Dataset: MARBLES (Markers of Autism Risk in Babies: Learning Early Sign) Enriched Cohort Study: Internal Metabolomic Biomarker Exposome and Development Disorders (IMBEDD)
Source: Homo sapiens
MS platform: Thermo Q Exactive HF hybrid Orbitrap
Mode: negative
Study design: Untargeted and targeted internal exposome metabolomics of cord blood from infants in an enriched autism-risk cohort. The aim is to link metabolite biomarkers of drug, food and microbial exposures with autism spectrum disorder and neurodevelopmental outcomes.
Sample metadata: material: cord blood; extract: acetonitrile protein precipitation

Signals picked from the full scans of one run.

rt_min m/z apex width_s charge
3.43 117.190 6.6e4 1 -
3.43 145.038 5.3e4 11 -
3.43 602.303 3.3e4 3 -
3.43 122.025 2.4e4 5 -
3.43 626.349 3.2e5 6 -
3.43 680.321 5.0e4 3 1
3.43 472.347 3.5e4 2 -
3.44 275.202 9.7e4 6 1
3.44 594.282 2.5e4 4 -
3.44 117.193 2.3e4 1 -
3.44 117.208 4.8e4 2 -
3.44 419.302 1.9e5 7 -
3.44 627.352 1.1e5 6 -
3.44 433.318 7.8e4 5 1
3.44 520.266 4.8e4 4 -
3.44 479.321 2.9e4 3 -
3.44 393.232 2.7e4 4 -
3.44 467.321 2.5e4 3 -
3.45 156.023 4.0e4 2 -
3.45 1155.667 2.4e4 5 -
3.46 303.233 2.3e4 3 -
3.46 117.214 9.7e4 1 -
3.46 117.215 5.5e4 2 -
3.46 420.305 3.9e4 6 -
3.46 117.192 3.6e4 2 -
3.46 231.052 2.9e4 3 -
3.46 117.171 2.3e4 2 -
3.47 117.212 1.3e5 3 -
3.47 588.599 6.6e4 5 -
3.47 117.234 4.1e4 8 -
3.47 995.615 2.6e4 4 1
3.47 1081.653 3.9e4 5 1
3.48 578.304 1.9e5 5 1
3.48 343.249 1.9e5 7 1
3.48 588.071 7.3e4 5 1
3.48 646.291 2.3e4 2 -
3.48 345.208 4.3e5 5 1
3.48 656.320 2.6e5 6 1
3.48 1131.668 1.3e5 3 1
3.48 672.294 9.9e4 4 -
3.48 588.592 7.5e4 5 1
3.48 477.323 5.1e4 6 -
3.48 588.063 4.8e4 7 1
3.48 214.094 3.6e4 2 -
3.48 581.303 2.2e4 3 -
3.48 164.012 1.4e5 18 2
3.48 117.231 8.8e4 2 -
3.48 395.190 6.6e4 3 -
3.48 670.336 6.1e4 4 1
3.48 315.255 5.1e4 44 -
3.48 523.331 4.3e4 4 -
3.48 367.190 2.9e4 2 -
3.49 117.210 2.7e5 2 -
3.49 117.190 8.0e4 3 -
3.49 724.308 2.7e4 2 -
3.49 580.300 7.0e4 6 -
3.49 817.583 4.4e4 3 -
3.49 604.327 3.5e4 4 1
3.49 117.169 3.4e4 3 -
3.49 632.359 2.9e4 3 -
3.49 673.299 2.4e4 5 -
3.50 605.407 3.5e5 3 1
3.50 117.233 1.0e5 5 -
3.50 1107.668 1.0e5 6 1
3.50 145.038 5.0e4 1 -
3.50 868.612 4.4e4 2 -
3.50 301.209 3.0e4 4 -
3.50 541.334 2.5e4 4 -
3.50 853.584 2.4e4 3 -
3.50 117.211 2.3e5 3 -
3.50 117.214 1.1e5 2 -
3.50 117.192 6.4e4 1 -
3.50 117.216 4.2e4 3 -
3.50 117.194 3.9e4 2 -
3.50 117.234 3.9e4 3 -
3.50 864.581 3.8e4 4 -
3.50 124.041 2.9e4 1 -
3.50 246.075 2.7e4 2 -
3.51 155.108 4.7e4 30 -
3.51 468.839 4.0e4 9 -
3.51 117.215 4.0e4 3 -
3.51 1021.630 2.6e4 3 -
3.51 857.615 2.4e4 2 -
3.51 117.211 2.4e5 6 -
3.51 239.086 3.9e4 3 -
3.51 298.211 4.5e4 6 -
3.51 117.222 3.2e4 1 -
3.51 181.054 2.9e4 5 -
3.52 117.190 8.4e4 3 -
3.52 564.577 4.9e4 6 -
3.52 128.045 2.5e4 3 -
3.52 431.302 2.2e5 8 1
3.52 526.315 2.1e5 8 1
3.52 117.208 1.5e5 2 -
3.52 493.336 4.0e4 3 -
3.52 117.204 3.5e4 2 -
3.52 245.098 2.3e4 3 -
3.53 468.830 3.1e4 4 -
3.53 252.205 1.3e5 7 -
3.53 117.230 8.0e4 2 -
3.53 117.188 6.8e4 3 -
3.53 1084.672 4.6e4 5 -
3.53 564.079 4.6e4 9 -
3.53 475.307 4.2e4 4 1
3.53 164.513 3.2e4 2 -
3.53 467.304 2.6e4 3 -
3.54 131.072 6.2e4 28 -
3.54 117.228 3.9e4 2 -
3.54 117.187 3.0e4 2 -
3.54 297.208 1.6e5 8 -
3.54 265.181 1.4e5 4 1
3.54 117.190 7.0e4 5 -
3.54 117.169 3.2e4 3 -
3.54 113.025 2.8e4 3 -
3.55 251.165 1.7e5 4 1
3.55 206.163 1.1e5 4 -
3.55 250.145 3.3e4 4 -
3.55 246.075 2.7e4 2 -
3.55 997.631 2.5e4 2 -
3.55 564.585 4.0e4 9 -
3.55 312.823 2.5e4 3 -
3.56 117.210 1.8e5 2 -
3.56 480.301 6.1e4 5 -
3.56 214.094 3.0e4 3 -
3.56 495.316 2.6e4 3 -
3.56 461.328 2.6e4 3 -
3.56 245.067 2.3e4 3 -
3.56 361.188 7.2e4 3 -
3.56 648.294 5.8e4 8 1
3.56 1083.668 5.7e4 6 -
3.56 165.041 4.6e4 4 -
3.56 301.160 4.3e4 3 1
3.56 433.103 2.7e4 3 -
3.56 608.358 2.3e4 3 -
3.56 580.327 2.2e4 6 -
3.57 632.320 2.1e5 8 1
3.57 347.172 1.9e5 4 1
3.57 554.303 1.5e5 9 1
3.57 528.310 1.3e5 4 1
3.57 129.092 4.5e4 20 -
3.57 646.336 4.5e4 8 1
3.57 507.352 4.2e4 3 1
3.57 546.281 2.8e4 4 -
3.57 358.214 2.5e4 5 -
3.57 113.989 2.4e4 2 -
3.57 660.321 2.4e4 1 -
3.57 564.087 4.7e4 10 1
3.57 468.838 3.5e4 4 -
3.58 117.213 7.8e4 1 -
3.58 117.191 7.7e4 3 -
3.58 117.233 7.0e4 2 -
3.58 185.119 4.3e4 4 -
3.58 88.040 3.6e4 7 -
3.58 117.170 2.7e4 2 -
3.58 171.103 2.8e5 12 -
3.58 437.287 1.2e5 6 -
3.58 117.234 4.8e4 1 -
3.58 285.207 2.7e4 3 -
3.58 122.025 2.5e4 5 -
3.59 117.211 2.0e5 2 -
3.59 357.211 1.1e5 8 -
3.60 330.248 3.9e4 6 1
3.60 231.052 2.4e4 3 -
3.60 436.284 5.7e5 6 -
3.61 509.331 1.6e5 3 1
3.61 117.211 1.6e5 1 -
3.61 325.218 4.8e4 4 -
3.62 468.845 2.6e4 3 -
3.62 117.234 6.1e4 2 -
3.62 117.212 1.6e5 1 -
3.63 474.363 2.5e4 3 -
3.63 117.232 7.7e4 6 -
3.64 117.210 1.9e5 2 -
3.64 213.026 1.3e5 6 -
3.64 855.600 9.3e4 18 -
3.64 158.061 4.5e4 34 -
3.64 878.596 4.1e4 3 -
3.64 818.595 4.0e4 5 -
3.64 344.999 2.8e4 2 -
3.64 853.584 2.6e4 4 -
3.64 397.206 2.3e4 2 -
3.64 347.223 6.8e4 4 1
3.64 841.585 4.6e4 12 -
3.64 831.598 4.1e4 3 -
3.64 371.172 2.9e4 3 -
3.64 244.983 2.8e4 6 -
3.64 117.168 2.5e4 2 -
3.64 441.264 2.5e4 7 -
3.64 128.005 2.3e4 4 -
3.65 117.232 6.5e4 3 -
3.65 282.252 4.0e4 35 -
3.65 185.155 2.3e4 9 -
3.65 117.220 2.4e4 2 -
3.65 301.218 6.4e5 4 1
3.65 805.584 8.8e4 45 -
3.65 504.310 8.4e4 6 1
3.66 325.275 2.8e4 4 -
3.66 468.832 2.7e4 2 -
3.66 1059.667 2.4e4 4 1
3.66 658.336 2.9e4 1 -
3.66 209.005 2.3e4 4 -
3.66 810.569 2.2e4 3 -
3.67 117.213 1.3e5 2 -
3.67 117.205 2.8e4 2 -
3.67 117.215 3.6e4 2 -
3.68 295.189 6.9e4 5 -
3.68 324.194 3.4e4 5 -
3.68 806.587 2.7e4 6 -
3.68 865.584 2.6e4 4 -
3.68 287.223 2.9e5 6 1
3.68 142.983 7.7e4 22 -
3.68 156.005 3.9e4 14 -
3.68 403.289 2.3e4 2 -
3.69 239.202 7.8e4 12 -
3.69 117.189 7.5e4 1 -
3.69 463.303 4.9e4 5 -
3.69 194.989 3.0e4 3 -
3.69 117.232 9.0e4 3 -
3.69 117.190 7.6e4 2 -
3.69 117.209 7.5e4 1 -
3.69 142.975 1.2e5 16 -
3.69 466.295 3.4e4 1 -
3.69 117.170 3.1e4 4 -
3.69 219.176 2.5e4 2 -
3.69 136.041 2.3e4 5 -
3.70 323.190 2.0e5 6 -
3.70 229.206 3.3e4 3 -
3.70 337.239 3.1e4 3 -
3.70 311.163 2.9e4 1 -
3.70 117.211 2.3e5 5 -
3.70 462.300 2.0e5 6 -
3.70 293.212 1.1e5 5 -
3.70 615.352 7.9e4 7 1
3.70 345.205 4.3e4 6 1
3.70 309.205 2.5e4 3 -
3.70 289.218 2.3e4 4 -
3.70 722.537 2.2e4 4 -
3.71 117.212 1.9e5 5 -
3.71 301.160 8.5e4 3 1
3.71 339.218 6.7e4 4 1
3.71 117.233 8.7e4 2 -
3.71 117.214 8.6e4 2 -
3.71 117.191 7.5e4 3 -
3.71 347.004 2.8e4 3 -
3.71 157.006 2.8e4 10 -
3.72 117.212 1.6e5 3 -
3.72 373.206 1.3e5 6 1
3.72 628.364 7.0e4 7 1
3.72 145.038 2.8e4 3 -
3.72 294.216 2.4e4 4 -
3.72 156.005 5.3e4 7 -
3.72 817.583 4.2e4 8 -
3.72 156.023 2.7e4 2 -
3.72 89.009 2.6e4 5 -
3.72 388.334 2.2e4 3 -
3.72 772.553 2.2e4 1 -
3.73 614.349 2.1e5 8 -
3.73 156.991 1.2e5 58 -
3.73 117.233 8.7e4 2 -
3.73 580.319 3.8e4 6 1
3.73 368.281 3.0e4 2 -
3.73 869.615 2.6e4 3 -
3.74 824.548 2.5e4 2 -
3.74 437.295 2.5e4 5 -
3.74 433.103 2.4e4 4 -
3.74 327.291 2.3e4 2 -
3.74 347.244 2.1e5 4 1
3.74 606.369 4.5e4 5 -
3.74 842.597 4.4e4 5 -
3.74 179.056 3.2e4 4 -
3.74 119.046 3.0e4 3 -
3.74 812.585 2.9e4 3 -
3.74 183.103 2.5e4 2 -
3.74 277.304 2.4e4 4 -
3.75 117.170 2.7e4 2 -
3.75 117.233 9.3e4 4 -
3.75 132.955 2.2e4 4 -
3.76 361.260 1.2e5 4 1
3.76 117.191 6.9e4 4 -
3.76 265.217 5.2e4 4 1
3.76 185.013 2.4e4 3 -
3.76 604.363 6.1e5 9 1
3.76 356.264 1.3e5 8 1
3.76 840.581 9.9e4 14 -
3.76 658.336 5.2e4 6 1
3.76 856.610 3.9e4 12 1
3.76 387.098 3.8e4 4 -
3.76 297.047 3.7e4 3 -
3.76 141.990 3.0e4 16 -
3.77 117.205 3.2e4 1 -
3.77 467.305 2.9e4 6 -
3.77 117.171 2.2e4 2 -
3.77 117.214 1.4e5 1 -
3.77 128.005 2.2e4 2 -
3.78 463.343 6.0e4 4 1
3.78 367.198 5.7e4 4 -
3.78 119.046 2.8e4 2 -
3.78 187.007 2.4e4 2 -
3.79 477.359 5.5e4 4 -
3.79 117.191 8.4e4 1 -
3.80 402.269 3.4e4 5 -
3.80 901.550 2.6e4 1 -
3.81 117.234 1.1e5 3 -
3.81 843.600 3.0e4 2 -
3.81 365.207 2.6e4 1 -
3.81 872.586 2.3e4 2 -
3.81 117.215 1.6e5 1 -
3.81 117.235 1.0e5 1 -
3.81 468.850 3.8e4 2 -
3.81 401.273 2.4e4 2 -
3.82 395.221 1.4e5 4 -
3.82 411.195 4.6e4 3 -
3.82 283.243 2.6e4 2 -
3.82 423.221 4.5e5 4 1
3.82 117.233 1.3e5 2 -
3.82 822.569 1.1e5 4 1
3.82 301.230 5.6e4 2 -
3.82 101.061 5.4e4 19 -
3.82 328.126 3.6e4 4 -
3.82 773.586 3.2e4 2 -
3.82 439.168 2.9e4 3 -
3.82 89.233 2.7e4 2 -
3.82 869.616 2.7e4 3 -
3.82 409.237 2.3e4 4 -
3.83 748.554 1.1e5 4 -
3.83 816.580 9.3e4 5 -
3.83 363.210 5.6e4 3 -
3.83 581.459 5.5e4 1 -
3.83 114.056 3.8e4 2 -
3.83 507.442 3.7e4 2 -
3.83 156.023 3.5e4 5 -
3.83 172.998 3.4e4 3 -
3.83 655.475 3.2e4 2 -
3.83 254.295 3.2e4 2 -
3.83 337.179 3.0e4 3 -
3.83 227.087 2.4e4 2 -
3.83 313.239 3.6e5 5 1
3.83 117.189 1.3e5 1 -
3.83 321.205 1.1e5 4 1
3.83 224.062 7.8e4 1 -
3.83 818.595 4.3e4 2 1
3.83 396.224 4.3e4 4 -
3.83 181.072 3.3e4 4 -
3.83 297.244 3.3e4 2 -
3.83 231.052 3.2e4 2 -
3.83 795.385 3.2e4 3 -
3.83 418.326 3.1e4 2 -
3.83 254.145 2.8e4 4 -
3.83 121.457 2.5e4 2 -
3.83 349.206 3.5e5 5 1
3.83 117.212 3.5e5 1 -
3.83 121.030 1.9e5 31 -
3.83 117.187 5.4e4 3 -
3.83 121.039 4.4e4 2 -
3.83 568.353 3.8e4 7 -
3.83 390.850 3.2e4 3 -
3.84 117.210 2.4e5 1 -
3.84 117.208 1.1e5 1 -
3.84 117.208 1.1e5 2 -
3.84 177.041 3.7e4 3 -
3.84 117.211 4.1e5 3 -
3.84 117.232 1.8e5 1 -
3.84 117.206 7.9e4 2 -
3.84 117.169 5.9e4 2 -
3.84 584.358 4.4e4 3 -
3.85 171.103 3.2e5 10 -
3.85 530.302 1.8e5 12 -
3.85 117.190 9.7e4 3 -
3.85 532.299 7.1e4 4 1
3.85 468.832 4.9e4 2 -
3.85 453.297 4.3e4 16 -
3.85 1049.683 3.5e4 2 1
3.85 475.344 3.3e4 1 -
3.85 103.490 2.5e4 5 -
3.85 749.557 5.7e4 4 -
3.85 117.056 5.1e4 6 -
3.85 163.025 3.2e4 3 -
3.85 343.286 2.5e4 4 -
3.86 117.211 3.7e5 2 -
3.86 624.294 7.7e4 10 -
3.86 301.230 5.5e4 3 -
3.86 636.352 3.3e4 2 -
3.86 199.134 3.1e4 1 -
3.86 117.232 1.4e5 1 -
3.86 117.191 1.2e5 1 -
3.86 531.305 5.0e4 6 -
3.86 462.331 5.4e4 5 -
3.86 88.040 4.2e4 3 -
3.86 819.599 2.6e4 2 -
3.86 111.020 2.5e4 3 -
3.86 227.087 2.3e4 1 -
3.87 608.319 1.7e5 11 1
3.87 1036.670 1.0e5 8 -
3.87 419.284 3.0e4 3 -
3.87 541.568 2.2e4 10 -
3.87 117.193 7.3e4 2 -
3.87 187.007 3.3e4 4 -
3.88 171.103 2.8e5 16 -
3.88 117.234 1.4e5 3 -
3.88 117.215 7.8e4 2 -
